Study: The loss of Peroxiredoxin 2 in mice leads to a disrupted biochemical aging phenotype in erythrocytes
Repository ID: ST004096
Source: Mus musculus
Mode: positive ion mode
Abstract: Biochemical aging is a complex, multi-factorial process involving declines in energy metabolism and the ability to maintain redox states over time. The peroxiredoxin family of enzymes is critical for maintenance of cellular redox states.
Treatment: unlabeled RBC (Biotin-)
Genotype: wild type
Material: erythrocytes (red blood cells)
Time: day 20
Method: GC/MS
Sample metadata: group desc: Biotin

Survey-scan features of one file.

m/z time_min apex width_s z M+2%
282.2 12.88 8.7e4 2 - -
148.2 12.88 8.5e4 6 - -
193.2 12.88 6.8e4 1 - -
341.0 12.88 6.4e4 3 - -
295.4 12.89 6.0e4 2 - -
205.5 12.89 6.2e4 2 - -
72.2 12.90 1.2e5 2 - -
95.2 12.91 7.5e4 5 - -
283.2 12.93 6.4e4 1 - -
193.1 12.94 8.3e4 1 - -
77.1 12.94 7.4e4 3 - -
341.5 12.94 6.7e4 2 - -
191.1 12.94 1.1e5 3 - -
133.3 12.94 9.5e4 1 - -
209.3 12.95 6.4e4 2 - -
191.3 12.96 1.1e5 2 - -
299.2 12.97 8.5e4 3 - -
204.2 12.97 8.2e4 2 - -
267.2 12.97 7.7e4 2 - -
96.1 12.98 9.9e4 4 - -
146.7 12.99 2.2e5 5 - -
55.0 13.00 7.7e4 4 - -
206.7 13.00 1.8e5 1 - -
76.2 13.00 6.4e4 2 - -
192.0 13.01 7.3e4 2 - -
72.4 13.01 1.2e5 2 - -
205.2 13.01 6.7e4 3 - -
330.0 13.06 6.6e4 2 - -
149.2 13.06 6.1e4 4 - -
209.1 13.06 1.1e5 7 - -
118.3 13.06 7.4e4 2 - -
104.1 13.07 2.1e5 1 - -
69.2 13.07 1.5e5 1 - -
78.1 13.07 1.5e5 1 - -
77.1 13.07 1.5e5 1 - -
119.1 13.07 1.4e5 1 - -
85.2 13.07 1.3e5 2 - -
56.1 13.07 1.3e5 1 - -
79.1 13.07 1.3e5 2 - -
134.0 13.07 1.2e5 1 - -
